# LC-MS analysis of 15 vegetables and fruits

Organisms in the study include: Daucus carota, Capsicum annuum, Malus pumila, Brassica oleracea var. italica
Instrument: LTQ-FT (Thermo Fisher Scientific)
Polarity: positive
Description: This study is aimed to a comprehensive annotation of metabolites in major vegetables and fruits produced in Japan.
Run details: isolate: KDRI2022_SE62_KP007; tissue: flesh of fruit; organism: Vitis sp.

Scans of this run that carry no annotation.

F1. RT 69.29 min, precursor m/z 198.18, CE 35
96.94,999 82.84,907
80.89,588 106.92,527
120.90,522 68.83,512
110.97,508 94.96,445
92.79,390 180.10,360
128.03,309 99.94,288
114.01,259 125.01,252

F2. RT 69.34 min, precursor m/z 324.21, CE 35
268.17,999

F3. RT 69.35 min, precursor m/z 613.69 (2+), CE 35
352.37,999 567.81,954
465.41,903 341.14,798
345.45,738 613.52,738
405.02,701 415.10,699
548.63,688 428.05,659
267.27,639 1052.95,624
561.72,588 622.51,539

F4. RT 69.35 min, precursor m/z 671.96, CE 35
613.44,999 653.28,951
293.27,714 562.35,508
467.47,498 653.90,491
598.50,447 333.10,443
425.15,437 639.49,393
625.37,385 428.32,374
400.82,367 641.89,365

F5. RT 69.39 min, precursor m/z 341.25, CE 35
325.22,999 307.31,44

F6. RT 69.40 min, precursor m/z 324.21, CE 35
268.16,999

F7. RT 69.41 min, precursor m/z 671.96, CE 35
653.49,999 613.36,939
581.22,816 654.26,816
583.51,762 482.71,689
543.43,671 293.12,615
395.02,553 413.47,550
309.55,534 439.44,491
247.24,460 626.26,432

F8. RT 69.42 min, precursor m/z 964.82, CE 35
760.30,999 870.40,743
612.19,461 907.13,362
497.39,298 941.40,268

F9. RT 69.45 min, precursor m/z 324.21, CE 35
268.12,999 212.08,30

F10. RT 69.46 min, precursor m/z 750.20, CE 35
678.68,999 707.41,755
732.43,750 280.90,681
703.58,678 712.32,541
615.27,428 711.22,390
415.10,323 445.30,323
647.34,318 731.49,302
692.73,286 555.43,273

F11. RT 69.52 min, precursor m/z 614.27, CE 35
596.39,999 570.90,311
604.37,307 597.56,257
526.41,253 484.16,214
383.51,213 325.32,212
579.43,207 572.36,182
443.20,156 457.66,138
460.86,136 379.28,122

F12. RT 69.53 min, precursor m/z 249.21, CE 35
172.94,999 114.88,335
231.05,157 174.96,118
116.88,108 100.89,93
189.10,40 221.07,36
193.24,32

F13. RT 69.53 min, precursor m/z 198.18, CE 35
96.94,999 82.83,977
120.97,681 106.91,604
80.90,563 93.00,540
94.99,488 68.85,469
111.06,374 113.95,327
128.00,308 180.19,273
99.89,266 124.93,245

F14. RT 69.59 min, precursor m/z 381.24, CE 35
363.30,999 323.23,66
321.26,34

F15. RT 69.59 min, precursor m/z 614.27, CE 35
596.25,999 493.99,415
597.48,365 576.67,346
595.35,328 521.24,309
468.33,268 567.90,238
352.57,213 432.64,210
584.27,177 575.58,176
578.33,160 323.05,148

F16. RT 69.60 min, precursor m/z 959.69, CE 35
851.70,999 599.03,895
941.77,882 379.04,858
773.44,569 903.35,448
769.54,297 785.80,294
589.01,263 639.56,234
375.56,210

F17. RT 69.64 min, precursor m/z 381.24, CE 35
363.24,999 321.11,50
335.22,45 323.22,39
208.98,35 280.53,31

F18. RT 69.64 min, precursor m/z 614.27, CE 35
596.34,999 568.12,933
597.21,921 211.15,579
350.38,500 399.43,496
424.07,472 251.20,441
547.89,420 421.35,388
493.97,374 305.36,373
547.16,358 375.87,339

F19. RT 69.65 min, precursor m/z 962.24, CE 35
711.57,999 895.59,943
781.51,561 782.96,545
944.69,444 830.20,319
347.20,280 944.01,220
397.11,173

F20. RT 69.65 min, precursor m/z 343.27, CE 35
326.23,999 327.31,53
308.23,41

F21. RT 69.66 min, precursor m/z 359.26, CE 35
341.20,999 269.11,152
255.17,60 211.04,55
271.09,54 323.37,53
285.01,51 313.40,48
265.38,35 250.92,35
345.37,34 134.99,33
315.42,31 251.56,30

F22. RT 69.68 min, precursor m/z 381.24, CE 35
363.27,999 323.15,42
290.46,40 345.16,32

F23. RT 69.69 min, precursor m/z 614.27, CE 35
596.41,999 581.78,699
599.25,570 597.32,487
586.35,473 524.11,456
526.65,439 293.51,389
520.07,303 534.09,293
543.66,287 510.06,273
479.46,263 518.58,232

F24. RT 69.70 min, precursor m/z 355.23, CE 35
337.25,999 313.79,355
331.58,75 319.32,72
243.18,38 267.08,35
309.30,35 261.30,31
297.21,30

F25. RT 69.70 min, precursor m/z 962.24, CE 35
875.60,999 911.42,518
883.28,362 916.70,320
926.67,245 463.58,241
915.30,187 845.39,183
543.35,151 901.70,119
561.36,78

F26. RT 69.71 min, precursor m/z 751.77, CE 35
724.12,999 659.61,818
733.53,707 309.29,618
715.00,597 680.54,595
463.17,480 706.97,438
493.10,423 435.37,421
676.42,395 693.06,338
413.13,309 705.89,304

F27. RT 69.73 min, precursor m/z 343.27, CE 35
325.32,999 307.22,36

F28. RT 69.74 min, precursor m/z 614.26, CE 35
595.93,999 605.68,478
604.78,446 295.26,371
585.27,362 596.81,339
309.20,331 195.27,308
556.20,278 564.73,249
582.55,247 279.24,222
611.69,217 521.87,211

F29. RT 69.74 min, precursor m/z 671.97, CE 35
627.54,999 653.06,849
566.87,706 357.04,523
541.54,505 654.48,457
381.15,401 649.36,386
653.67,382 472.82,345
325.39,315 483.37,305
611.29,299 672.26,277

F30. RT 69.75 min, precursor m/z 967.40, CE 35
413.52,999 800.85,479
604.85,449 895.91,132

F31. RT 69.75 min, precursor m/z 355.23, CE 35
337.25,999 313.77,310
241.15,62 331.59,51
267.08,38 319.36,37

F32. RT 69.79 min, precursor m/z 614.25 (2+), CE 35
596.31,999 597.41,790
397.22,572 573.49,544
582.96,539 424.43,522
421.94,513 482.35,493
399.35,480 307.40,447
595.46,446 481.34,422
521.18,416 470.98,411

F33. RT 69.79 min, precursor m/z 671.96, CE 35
653.67,999 469.60,673
459.60,401 626.08,384
613.55,380 423.50,363
672.01,330 492.10,324
507.60,291 607.28,286
654.59,281 602.22,274
381.20,268 323.41,266

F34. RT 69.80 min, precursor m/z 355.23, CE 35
337.22,999 313.77,256
331.65,75 319.32,43
241.16,37 267.12,36
327.19,34

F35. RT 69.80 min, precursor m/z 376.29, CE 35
359.11,999 341.27,451
358.17,419 340.56,233
327.12,199 313.12,156
302.30,154 308.43,130
221.16,116 349.73,91
235.30,77 352.39,71
271.45,70 224.16,66

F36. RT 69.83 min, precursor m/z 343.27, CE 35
325.30,999 307.32,45

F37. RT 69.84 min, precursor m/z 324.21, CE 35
268.17,999 212.08,33

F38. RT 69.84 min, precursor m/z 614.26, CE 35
596.30,999 523.78,667
503.58,605 578.43,431
579.38,411 337.48,369
606.84,317 280.24,310
554.46,307 552.96,302
472.91,291 413.12,271
427.24,252 567.79,249

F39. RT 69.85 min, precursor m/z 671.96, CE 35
653.47,999 654.47,943
499.11,746 613.06,688
465.36,531 513.83,475
295.05,422 467.22,421
464.47,389 239.32,340
511.57,308 407.12,305
451.23,300 365.09,299

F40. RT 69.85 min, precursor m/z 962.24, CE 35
942.79,999 800.88,331
538.07,322 582.56,300
670.71,241 943.67,224
962.00,200 925.93,152
480.23,94

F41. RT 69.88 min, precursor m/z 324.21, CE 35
268.15,999

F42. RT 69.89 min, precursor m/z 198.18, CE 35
82.86,999 96.90,875
120.92,633 92.96,553
106.93,536 99.90,521
80.92,507 94.93,489
110.93,488 113.97,481
68.91,415 128.04,325
180.05,290 124.98,283

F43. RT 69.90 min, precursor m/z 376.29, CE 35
359.16,999 358.17,984
334.96,675 340.86,455
327.12,390 286.05,346
315.85,264 301.15,198
319.95,180 366.74,179
232.05,169 112.75,167
333.60,164 313.57,159

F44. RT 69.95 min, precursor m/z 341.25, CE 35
323.28,999 247.29,46
121.02,40 135.06,36
305.22,33

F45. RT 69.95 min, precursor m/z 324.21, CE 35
268.17,999 212.05,35

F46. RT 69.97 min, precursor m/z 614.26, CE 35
595.91,999 539.98,509
238.14,296 583.25,296
331.83,276 465.15,270
525.25,269 307.15,268
515.93,264 597.47,245
528.64,242 241.14,232
492.41,228 455.11,228

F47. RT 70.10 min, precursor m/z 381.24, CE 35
363.23,999 323.18,75
321.08,36 253.13,35

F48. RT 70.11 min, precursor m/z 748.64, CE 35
701.44,999 730.21,999
677.83,963 553.28,789
712.32,668 660.23,550
733.89,495 494.41,402
688.58,382 705.49,362
693.47,347 472.35,333
495.63,294 674.45,287

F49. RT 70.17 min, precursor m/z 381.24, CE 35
363.33,999 321.20,72
290.59,70 293.06,52
209.00,47 339.78,35

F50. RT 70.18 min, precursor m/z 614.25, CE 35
596.35,999 554.39,660
605.02,629 595.55,609
341.42,582 381.23,520
512.73,460 516.07,387
415.15,363 538.04,354
555.42,348 238.22,331
584.13,327 327.04,322

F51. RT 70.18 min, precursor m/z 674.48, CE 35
656.09,999 628.17,739
527.07,252 657.50,246
563.10,207 467.70,198
431.20,188 330.08,174
253.19,159 345.72,158
500.34,143 628.99,141
399.23,135 338.25,120

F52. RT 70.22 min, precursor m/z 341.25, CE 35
325.26,999 307.24,43

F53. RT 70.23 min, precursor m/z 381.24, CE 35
363.26,999 266.92,51
321.15,45 290.58,42
323.25,40 335.14,40
293.16,39 364.29,33
279.04,30

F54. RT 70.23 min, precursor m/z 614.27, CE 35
596.29,999 570.00,413
255.30,310 543.05,256
441.41,248 567.94,238
577.83,217 388.41,213
551.38,205 429.14,198
507.46,173 252.94,171
581.87,160 445.31,159

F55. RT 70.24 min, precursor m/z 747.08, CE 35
700.40,999 381.57,705
719.85,596 334.35,489
584.67,417 553.39,403
351.27,384 513.51,330
586.28,330 708.29,329
639.38,311 729.17,311
718.98,307 647.57,283

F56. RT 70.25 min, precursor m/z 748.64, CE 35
685.50,999 739.37,897
472.30,806 221.73,677
393.49,676 712.21,669
570.05,667 629.41,653
660.96,653 640.43,587
394.20,579 694.20,537
422.02,519 730.91,512

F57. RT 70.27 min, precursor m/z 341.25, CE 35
325.24,999 307.19,35

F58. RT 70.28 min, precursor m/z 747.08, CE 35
660.92,999 559.23,590
728.69,573 671.88,549
268.17,499 691.69,471
662.35,465 705.69,374
729.62,360 715.61,359
581.72,352 669.97,349
708.18,290 644.07,263

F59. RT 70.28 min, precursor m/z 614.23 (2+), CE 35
553.50,999 502.26,600
409.34,594 497.34,544
293.16,538 285.11,532
454.85,446 578.40,396
596.17,354 593.38,351
595.48,348 609.69,314
584.31,307 481.05,298

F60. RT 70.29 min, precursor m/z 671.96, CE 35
654.31,999 611.26,705
545.53,624 625.10,481
307.06,448 381.99,349
398.19,330 413.16,318
361.45,316 311.19,293
511.30,277 551.29,260
604.61,259 653.35,232
